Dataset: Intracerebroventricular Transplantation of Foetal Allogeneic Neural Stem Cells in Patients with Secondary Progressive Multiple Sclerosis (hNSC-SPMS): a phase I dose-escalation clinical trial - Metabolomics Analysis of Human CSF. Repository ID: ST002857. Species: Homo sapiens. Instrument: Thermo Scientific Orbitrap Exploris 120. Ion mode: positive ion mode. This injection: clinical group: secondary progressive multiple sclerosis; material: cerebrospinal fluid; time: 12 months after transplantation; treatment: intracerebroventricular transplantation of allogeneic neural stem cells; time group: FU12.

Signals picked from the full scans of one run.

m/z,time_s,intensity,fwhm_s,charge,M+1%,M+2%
171.1129,55,1.6e5,2,-,-,-
593.1580,55,1.6e5,67,1,43,-
269.2111,55,1.5e5,67,1,26,-
103.0392,55,1.5e5,51,-,-,-
297.2425,55,1.2e5,67,1,24,-
117.0548,55,1.1e5,16,-,-,-
123.0442,55,1.0e5,1,-,-,-
225.0604,55,7.5e4,59,-,-,-
521.1355,55,7.5e4,61,-,-,-
125.9864,55,7.5e4,54,-,-,-
119.0493,55,6.4e4,1,-,-,-
202.9875,55,6.3e4,4,-,-,-
133.5148,55,6.0e4,1,-,-,-
451.0073,55,6.0e4,2,-,-,-
595.1375,55,5.7e4,58,-,-,-
131.9037,55,5.4e4,8,-,-,-
85.0285,55,5.3e4,2,-,-,-
202.0291,55,5.2e4,4,-,-,-
213.0758,55,5.2e4,58,-,-,-
83.0857,55,4.7e4,3,-,-,-
223.0636,56,6.3e5,66,-,-,-
445.1202,56,4.8e5,67,-,-,-
162.0761,56,3.2e5,2,-,-,-
184.0580,56,2.4e5,1,-,-,-
261.0581,56,1.6e5,4,-,-,-
159.9691,56,1.5e5,56,-,-,-
101.0963,56,1.3e5,51,-,-,-
330.1629,56,9.6e4,66,-,-,-
169.9773,56,9.3e4,13,-,-,-
667.1770,56,8.5e4,66,1,57,-
341.2687,56,7.9e4,56,-,-,-
140.0683,56,7.4e4,3,-,-,-
71.0290,56,6.8e4,12,-,-,-
120.0657,56,6.5e4,2,-,-,-
76.0393,56,6.3e4,4,-,-,-
537.1498,56,5.9e4,65,-,-,-
247.9978,56,5.1e4,4,-,-,-
318.9986,56,4.9e4,1,-,-,-
365.1935,56,4.8e4,7,-,-,-
140.9958,56,4.0e4,13,-,-,-
154.0475,56,3.1e5,2,-,-,-
114.0551,56,2.5e5,2,-,-,-
132.0657,56,2.5e5,2,-,-,-
86.0602,56,8.3e4,3,-,-,-
557.1338,56,7.2e4,6,-,-,-
229.0319,56,4.0e4,6,-,-,-
181.0529,56,4.8e5,2,-,-,-
279.5701,56,2.7e5,6,-,-,-
280.5711,56,2.6e5,6,2,24,-
280.0712,56,2.0e5,6,1,32,-
560.1352,56,1.5e5,7,-,-,-
99.0138,56,1.2e5,2,-,-,-
558.1334,56,1.1e5,2,-,-,-
562.1387,56,9.9e4,6,-,-,-
206.0117,56,7.1e4,4,-,-,-
87.0442,56,6.3e4,4,-,-,-
162.9926,56,4.9e4,6,-,-,-
88.0043,56,4.2e4,13,-,-,-
205.0641,56,1.2e5,2,-,-,-
213.0370,56,6.0e4,3,-,-,-
327.0799,57,3.7e5,4,1,11,-
190.9875,57,1.8e5,8,-,-,-
148.0605,57,1.2e5,5,-,-,-
90.0084,57,7.1e4,2,-,-,-
291.0701,57,5.9e4,2,-,-,-
269.0880,57,5.5e4,4,-,-,-
305.0980,57,5.4e5,6,1,11,-
256.2635,57,1.1e5,67,-,-,-
191.0550,57,8.2e4,6,-,-,-
480.1573,57,6.3e4,54,-,-,-
373.1046,57,4.1e4,32,-,-,-
126.9717,57,1.5e5,8,-,-,-
142.9665,57,9.8e4,8,-,-,-
99.0137,57,1.0e5,1,-,-,-
83.0376,58,7.7e4,9,-,-,-
374.0976,58,5.2e4,13,-,-,-
520.1391,58,9.6e4,66,-,-,-
155.0028,58,7.0e4,4,-,-,-
555.1763,58,5.4e4,55,-,-,-
110.5219,58,4.3e4,3,-,-,-
214.0035,59,8.2e4,9,-,-,-
360.3190,59,6.5e4,57,-,-,-
99.0138,59,1.6e5,2,-,-,-
447.1165,59,1.2e5,67,-,-,-
170.9817,59,9.9e4,9,-,-,-
595.1558,60,4.4e4,65,-,-,-
173.9803,60,7.4e4,7,-,-,-
269.1384,60,7.3e4,66,-,-,-
448.2907,60,1.3e5,13,-,-,-
110.5217,60,4.3e4,3,-,-,-
235.2057,60,4.0e4,64,-,-,-
279.0704,60,1.6e5,6,-,-,-
168.1020,60,4.5e4,3,-,-,-
281.5726,61,2.3e5,6,2,17,-
90.0085,61,7.0e4,5,-,-,-
182.0811,62,6.1e4,3,-,-,-
465.1271,62,1.5e5,61,-,-,-
90.0085,63,9.7e4,2,-,-,-
90.0551,63,8.9e4,6,-,-,-
375.1147,63,6.8e4,2,-,-,-
141.1023,63,5.3e4,4,-,-,-
99.0139,63,1.4e5,6,-,-,-
221.9821,63,9.9e4,5,-,-,-
327.2531,64,4.7e4,65,-,-,-
151.0965,64,3.9e4,8,-,-,-
153.0659,64,3.9e5,7,1,8,-
173.0785,64,2.1e5,8,-,-,-
244.9981,64,1.6e5,8,-,-,-
203.9716,64,1.0e5,5,-,-,-
257.1132,64,7.1e4,7,-,-,-
168.0631,64,1.5e5,6,-,-,-
218.1387,64,7.3e4,5,-,-,-
261.0040,64,5.5e4,5,-,-,-
369.3516,65,6.7e4,61,-,-,-
160.0968,65,4.5e4,7,-,-,-
271.0925,66,4.5e4,5,-,-,-
434.1407,66,6.4e4,6,-,-,-
110.5417,66,5.0e4,5,-,-,-
175.0478,66,4.0e4,5,-,-,-
129.0660,67,1.0e5,10,-,-,-
146.0812,67,1.0e5,8,-,-,-
117.9597,67,4.3e4,53,-,-,-
90.0085,67,8.0e4,5,-,-,-
73.5318,68,1.3e5,39,-,-,-
209.9641,68,1.3e5,6,-,-,-
100.0141,68,1.1e5,56,-,-,-
204.0267,68,1.0e5,8,-,-,-
207.9723,68,7.3e4,6,-,-,-
194.0424,68,5.5e4,7,-,-,-
230.9884,68,4.9e4,6,-,-,-
217.9567,68,3.1e5,6,-,-,-
167.0554,68,1.5e5,51,-,-,-
204.9852,68,1.4e5,6,-,-,-
250.9907,68,9.4e4,6,-,-,-
230.9847,68,6.9e4,3,-,-,-
110.5219,68,6.1e4,7,-,-,-
250.0505,68,4.6e4,4,-,-,-
189.9617,68,1.1e5,6,-,-,-
149.0449,68,8.8e4,54,-,-,-
171.0628,68,5.1e4,19,-,-,-
176.0318,68,4.7e4,7,-,-,-
222.9958,68,4.6e4,6,-,-,-
117.0548,69,7.3e4,3,-,-,-
233.9798,69,6.3e4,7,-,-,-
174.9567,69,5.0e4,34,-,-,-
116.0528,69,2.1e5,9,-,-,-
91.5048,69,1.3e5,55,-,-,-
118.5278,69,1.3e5,58,-,-,-
91.0060,70,1.7e5,54,-,-,-
90.0084,70,8.7e4,2,-,-,-
112.5198,70,4.3e4,7,-,-,-
329.1596,70,5.0e5,67,-,-,-
230.9848,70,4.6e4,2,-,-,-
112.5279,71,7.7e4,46,-,-,-
110.5219,71,6.8e4,4,-,-,-
281.2475,71,8.3e4,61,1,21,-
234.9470,71,4.0e4,38,-,-,-
119.5280,72,8.0e4,52,-,-,-
155.0028,72,6.7e4,6,-,-,-
628.1952,73,9.7e4,62,-,-,-
485.8120,73,6.0e4,49,-,-,-
91.0276,73,5.3e4,49,-,-,-
90.0085,73,8.0e4,2,-,-,-
110.5219,74,5.9e4,2,-,-,-
464.1305,74,2.4e5,58,-,-,-
446.1196,74,1.5e5,67,-,-,-
100.0113,74,6.2e5,60,-,-,-
90.0085,74,8.6e4,2,-,-,-
239.2369,75,7.6e4,56,-,-,-
298.0816,75,6.4e4,57,-,-,-
467.8014,76,5.7e4,55,-,-,-
68.9935,76,5.8e4,8,-,-,-
175.0900,76,5.3e4,56,-,-,-
112.5198,76,4.0e4,7,-,-,-
173.0808,76,4.7e4,40,-,-,-
463.1308,77,7.0e5,63,-,-,-
629.1956,77,5.5e4,61,-,-,-
101.0599,77,5.1e4,13,-,-,-
177.9671,77,6.2e4,50,-,-,-
90.0085,78,8.6e4,3,-,-,-
117.0548,79,9.1e4,35,-,-,-
391.0912,79,8.1e4,55,-,-,-
143.0396,79,7.6e4,40,-,-,-
185.9833,79,1.1e5,56,-,-,-
100.5129,79,4.0e4,4,-,-,-
90.0084,79,7.6e4,1,-,-,-
176.0134,81,7.9e4,38,-,-,-
120.0237,81,5.0e4,29,-,-,-
284.0741,81,4.4e4,11,-,-,-
367.1500,81,1.9e5,13,-,-,-
90.0085,81,7.9e4,4,-,-,-
81.5206,82,3.6e5,47,-,-,-
99.0139,82,1.7e5,6,-,-,-
170.0964,82,1.2e5,67,-,-,-
130.0080,82,7.2e4,30,-,-,-
148.9770,82,3.6e5,43,-,-,-
114.9717,82,1.9e5,50,-,-,-
70.0125,82,1.6e5,45,-,-,-
84.0809,82,9.9e4,12,-,-,-
184.9609,82,6.9e4,41,-,-,-
